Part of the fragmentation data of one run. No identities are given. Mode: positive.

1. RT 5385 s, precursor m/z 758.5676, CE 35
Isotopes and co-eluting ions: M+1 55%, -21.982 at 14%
S over 33%: [228.2500	405.6695	458.4305	461.4625	503.2316	698.2230	705.3888	724.2917	740.7393	741.5828]

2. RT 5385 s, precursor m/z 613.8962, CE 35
S over 33%: [353.3051	367.3016	553.1442	555.2562	595.2955	596.1269]
M 8 to 33%: [369.2500	511.3958	537.3805	539.3253]

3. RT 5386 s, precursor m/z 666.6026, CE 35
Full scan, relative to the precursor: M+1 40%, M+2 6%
S over 33%: [648.5103	649.4944]
M 8 to 33%: [307.2573	353.0952	408.3350	465.1744	534.5364	606.5954	607.4681	640.4856]

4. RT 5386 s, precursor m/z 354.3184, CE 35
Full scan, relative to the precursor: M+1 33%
S over 33%: [313.2834	331.1896	336.2620]
W up to 8%: [295.2546]

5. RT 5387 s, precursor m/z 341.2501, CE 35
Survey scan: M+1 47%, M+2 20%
S over 33%: [323.1776]
W up to 8%: [183.1077	208.9841	247.1522	305.3004]

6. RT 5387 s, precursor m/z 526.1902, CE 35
S over 33%: [507.5291]
M 8 to 33%: [220.2439	267.0516	353.2596	362.7200	412.2394	463.4194	466.3563	494.5411	509.3613]

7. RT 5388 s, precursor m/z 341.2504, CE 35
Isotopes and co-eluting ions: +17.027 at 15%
S over 33%: [323.2317]
W up to 8%: [183.0793	305.3401]

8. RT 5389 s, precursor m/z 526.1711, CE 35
S over 33%: [293.1957	507.4378	508.3956]
M 8 to 33%: [195.0259	306.1814	325.3472	352.3405	424.4763	465.3225	490.3618]

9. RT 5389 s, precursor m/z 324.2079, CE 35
S over 33%: [268.1567]

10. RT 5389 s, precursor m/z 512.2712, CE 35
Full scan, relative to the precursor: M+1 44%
S over 33%: [364.2334	422.1467	481.1964	493.2989	494.3061]
M 8 to 33%: [236.9645	380.3965	448.0099	449.5377	495.2336]

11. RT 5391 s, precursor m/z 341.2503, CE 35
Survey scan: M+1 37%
S over 33%: [323.3519]
W up to 8%: [247.2344	305.2297]

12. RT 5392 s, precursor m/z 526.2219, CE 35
S over 33%: [206.0369	465.5063	507.4463	508.2675	509.3238]
M 8 to 33%: [221.0106	295.2659	327.2448	333.3623	437.5358]

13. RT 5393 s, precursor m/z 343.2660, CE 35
S over 33%: [325.1548]
W up to 8%: [301.2883	307.2326]

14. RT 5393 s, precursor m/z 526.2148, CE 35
S over 33%: [338.2980	507.5333	508.5558]
M 8 to 33%: [226.2467	251.1510	265.1879	395.2388	463.3687	466.1645	492.2029]

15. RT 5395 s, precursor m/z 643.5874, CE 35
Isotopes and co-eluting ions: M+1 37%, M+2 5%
S over 33%: [313.1576	428.4417	556.6138	598.0186	612.2651	626.3385	627.4059]
M 8 to 33%: [493.4084	591.4841	600.5211]

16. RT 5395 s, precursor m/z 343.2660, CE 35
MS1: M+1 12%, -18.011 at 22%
S over 33%: [325.2376]
M 8 to 33%: [307.3406]
W up to 8%: [255.1574	297.2241	301.2708]

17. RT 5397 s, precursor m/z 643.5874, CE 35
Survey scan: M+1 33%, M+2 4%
S over 33%: [626.3617	627.1464]
M 8 to 33%: [269.2849	311.2235	415.4155	425.1532	447.0821	500.0551	581.2890	609.1315]

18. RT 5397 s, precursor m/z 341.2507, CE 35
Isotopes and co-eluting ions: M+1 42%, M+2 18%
S over 33%: [325.2745]
W up to 8%: [255.0770	301.3015	307.2399	324.1527]

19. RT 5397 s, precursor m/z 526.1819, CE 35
S over 33%: [265.1369	267.1448	393.1716	495.4285	507.5706	508.7587]
M 8 to 33%: [352.8799	381.0193	452.3259	465.4130]

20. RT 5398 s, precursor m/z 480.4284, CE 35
S over 33%: [462.3242	463.2586]
M 8 to 33%: [323.1602	393.3756	420.5072	421.4128	434.8716	436.1886	444.4027	445.4921]

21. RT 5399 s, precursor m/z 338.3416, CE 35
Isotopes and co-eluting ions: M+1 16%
S over 33%: [303.2738	321.3348]
M 8 to 33%: [320.3016]
W up to 8%: [149.1410	198.0867	226.2023	240.2667	254.1351	268.3248	282.2114]

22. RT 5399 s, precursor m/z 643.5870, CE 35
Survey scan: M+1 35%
S over 33%: [283.0547	370.2542	372.9408	599.3481	609.3979	616.1827	626.2170	627.4124]
M 8 to 33%: [251.9504	368.9669]

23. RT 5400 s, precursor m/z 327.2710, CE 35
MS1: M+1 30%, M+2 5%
S over 33%: [311.1542]
M 8 to 33%: [250.8789	252.9941	254.9908]
W up to 8%: [182.9879	196.9651	212.9740	268.9558	283.1684	298.2591]

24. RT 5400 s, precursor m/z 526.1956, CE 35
S over 33%: [466.2267	507.4429	508.2350	509.2032]
M 8 to 33%: [235.1459	367.3557	407.3177	437.2988	463.2029	480.2686]

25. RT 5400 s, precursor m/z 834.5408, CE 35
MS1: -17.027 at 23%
S over 33%: [335.2889	573.5123	591.1782	816.3294	817.3551]
M 8 to 33%: [353.3954	539.4332	561.3225	763.7723	799.3995]

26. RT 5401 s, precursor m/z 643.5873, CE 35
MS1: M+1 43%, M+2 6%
S over 33%: [379.2885	583.3313	585.7411	625.3349]
M 8 to 33%: [311.0121	337.3853	425.3287	439.4871	513.5303	523.5300]

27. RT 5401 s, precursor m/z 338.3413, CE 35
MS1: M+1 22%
S over 33%: [303.2701	321.2865]
M 8 to 33%: [320.2468]
W up to 8%: [135.0452	148.9665	177.1598	198.2083	226.2672	254.1663	268.3156]

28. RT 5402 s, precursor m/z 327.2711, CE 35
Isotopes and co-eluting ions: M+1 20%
S over 33%: [311.1788]
M 8 to 33%: [197.1523	250.8539	252.9718	255.0868]
W up to 8%: [174.9238	183.0053	293.2632	297.1995	298.2394]

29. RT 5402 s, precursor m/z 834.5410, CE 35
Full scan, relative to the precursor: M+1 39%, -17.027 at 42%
S over 33%: [313.3773	335.1866	561.1130	573.5528	591.2648	798.6378	816.7496	817.3657]
M 8 to 33%: [539.2216	799.5439]

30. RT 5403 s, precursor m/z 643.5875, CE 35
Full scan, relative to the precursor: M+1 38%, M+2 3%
S over 33%: [341.0870	625.1765	626.2112]
M 8 to 33%: [295.2422	349.2226	397.3210	481.3986	511.4415	585.4901	599.4970]

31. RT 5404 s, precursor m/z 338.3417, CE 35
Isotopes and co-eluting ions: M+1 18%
S over 33%: [303.3058	321.2544]
M 8 to 33%: [240.2636	320.3962]
W up to 8%: [134.9778	149.0515	198.1832	212.1791	226.1953	254.2366]

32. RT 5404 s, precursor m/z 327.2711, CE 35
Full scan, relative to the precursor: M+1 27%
S over 33%: [311.1790]
M 8 to 33%: [251.0193	253.0038	255.0380]
W up to 8%: [136.9393	174.9807	183.0637	197.1239	269.1690	283.0837]

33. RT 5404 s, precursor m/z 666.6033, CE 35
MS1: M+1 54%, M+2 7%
S over 33%: [365.0634	423.2164	607.3588	649.4517]
M 8 to 33%: [393.4011	433.3054	519.4579	593.4731	620.9465	650.3799]

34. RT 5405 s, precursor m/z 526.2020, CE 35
S over 33%: [221.2594	438.3803	465.3384	466.2715	467.3002	480.0752	507.5122	508.5822	509.3646	516.9868]

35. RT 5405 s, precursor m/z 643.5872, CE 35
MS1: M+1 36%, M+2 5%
S over 33%: [253.1050	321.2300	364.7784	451.3203	453.2988	455.2756	525.3627	608.5453	625.3713	626.4006]

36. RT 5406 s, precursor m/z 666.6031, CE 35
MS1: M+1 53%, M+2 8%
S over 33%: [303.2951	365.3687	397.0604	450.9572	493.3575	521.3513	565.3760	607.4514	631.1859	649.3338]

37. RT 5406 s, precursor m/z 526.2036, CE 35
S over 33%: [508.2186	509.2125]
M 8 to 33%: [294.1995	333.3784	341.0499	354.3804	466.3401	468.4880	490.3486	507.2036]

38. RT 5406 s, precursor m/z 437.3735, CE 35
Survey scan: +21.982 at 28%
S over 33%: [402.3014	419.3470	420.3015]
M 8 to 33%: [384.4158	385.4461]
W up to 8%: [349.3299	367.3258	377.4510	379.2195	391.2640]

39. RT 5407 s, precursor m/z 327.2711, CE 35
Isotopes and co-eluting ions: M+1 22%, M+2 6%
S over 33%: [310.2205]
W up to 8%: [156.0550	212.9310	214.0392	228.1382	250.3028	282.2852	292.1257	297.2697	311.0994]

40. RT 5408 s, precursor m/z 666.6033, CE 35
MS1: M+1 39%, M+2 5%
S over 33%: [579.2156	603.1067	606.1573	648.3852	649.3110]
M 8 to 33%: [384.3198	388.3910	435.6518	480.3303	582.6193]

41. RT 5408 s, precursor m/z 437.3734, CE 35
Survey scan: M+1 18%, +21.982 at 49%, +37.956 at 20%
S over 33%: [402.3191	419.3801	420.3739]
M 8 to 33%: [384.3835	385.3188]
W up to 8%: [349.2516	367.3575	377.3008	379.3756	403.3393]

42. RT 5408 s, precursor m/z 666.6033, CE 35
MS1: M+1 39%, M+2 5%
S over 33%: [607.2917	649.3483]
M 8 to 33%: [367.3855	377.3986	421.3850	463.3397	565.4745	593.3921	609.3084	650.2458]

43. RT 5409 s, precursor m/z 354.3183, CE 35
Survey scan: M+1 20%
S over 33%: [313.1759	330.9594	336.2610]
M 8 to 33%: [295.1131]

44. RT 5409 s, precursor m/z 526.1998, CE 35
S over 33%: [327.0097	490.2227	507.7114	508.4393]
M 8 to 33%: [263.2515	353.2748	396.3833	425.3071	465.4172	477.3594]

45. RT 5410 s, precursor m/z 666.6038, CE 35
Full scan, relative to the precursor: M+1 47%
S over 33%: [311.1655	409.3034	422.3596	605.9573	648.6635	649.4868]
M 8 to 33%: [433.2209	467.1729	470.4581	620.4210]

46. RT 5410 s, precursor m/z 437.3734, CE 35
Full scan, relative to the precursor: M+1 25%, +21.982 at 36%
S over 33%: [402.3708	419.3916	420.3646]
M 8 to 33%: [384.3269	385.3978]
W up to 8%: [367.4231]

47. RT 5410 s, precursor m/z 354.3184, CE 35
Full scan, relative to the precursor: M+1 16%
S over 33%: [313.2353	330.9737	336.2595]
W up to 8%: [326.4013	337.3333]

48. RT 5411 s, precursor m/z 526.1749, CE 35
S over 33%: [411.3083	465.6647	490.2376]
M 8 to 33%: [327.3894	354.2117	438.2369	463.2576	466.3848	489.5788	507.2044]

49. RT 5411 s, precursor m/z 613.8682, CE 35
S over 33%: [209.1070	310.9908	335.3937	367.1794	425.4543	525.4151	539.5021	555.5738	595.3730	596.5197]

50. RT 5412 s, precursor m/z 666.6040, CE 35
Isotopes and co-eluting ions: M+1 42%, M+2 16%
S over 33%: [648.4879]
M 8 to 33%: [311.3184	578.2607	579.1170	602.3519	603.7360	607.4930	617.2887	630.5948	649.4363]

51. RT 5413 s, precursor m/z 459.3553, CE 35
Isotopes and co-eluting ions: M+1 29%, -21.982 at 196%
S over 33%: [255.0873	269.1221	311.0924	329.2065	371.1317	384.6825	385.3851	398.0802	413.3448	441.2842]

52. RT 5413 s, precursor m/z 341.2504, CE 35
S over 33%: [323.2318]
W up to 8%: [209.1056	305.2358]

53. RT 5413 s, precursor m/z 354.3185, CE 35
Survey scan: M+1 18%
S over 33%: [313.1668	331.0938	336.2414]
W up to 8%: [296.1729	337.2393]

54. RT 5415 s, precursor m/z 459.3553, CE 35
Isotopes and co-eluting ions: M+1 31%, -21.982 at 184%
S over 33%: [290.0958	327.2429	371.2839	385.2556	441.2524]
M 8 to 33%: [251.2077	269.1020	311.1404	329.3888	413.1504]

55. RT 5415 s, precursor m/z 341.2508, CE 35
S over 33%: [323.2302]
W up to 8%: [209.1149	305.2026]

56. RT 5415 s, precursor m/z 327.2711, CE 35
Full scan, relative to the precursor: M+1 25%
S over 33%: [310.2154]
M 8 to 33%: [250.1935]
W up to 8%: [213.1205	214.1180	228.0758	282.0739	292.3167	296.9850	311.1386]

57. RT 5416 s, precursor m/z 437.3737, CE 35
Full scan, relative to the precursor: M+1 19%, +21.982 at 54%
S over 33%: [403.3791	420.4102	421.2946]
M 8 to 33%: [386.3797]
W up to 8%: [368.1482	384.7513	404.4234]

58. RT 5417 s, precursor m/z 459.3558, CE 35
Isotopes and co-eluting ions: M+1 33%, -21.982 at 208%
S over 33%: [385.2792	441.3208]
M 8 to 33%: [180.9014	283.3117	325.1667	329.1617	371.1964	399.3731	413.1565	416.7000]

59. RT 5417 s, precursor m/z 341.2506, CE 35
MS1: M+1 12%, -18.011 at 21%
S over 33%: [323.3002]
W up to 8%: [182.9642	209.1147	305.1787]

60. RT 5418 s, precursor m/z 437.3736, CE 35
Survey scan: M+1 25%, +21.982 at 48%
S over 33%: [403.3693	420.3835	421.3398]
M 8 to 33%: [368.4538	385.3388	386.4547	402.3463]

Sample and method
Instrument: LTQ-FT (Thermo Fisher Scientific)
This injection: a blank or control run
Data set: LC-MS analysis of parsley
Accession: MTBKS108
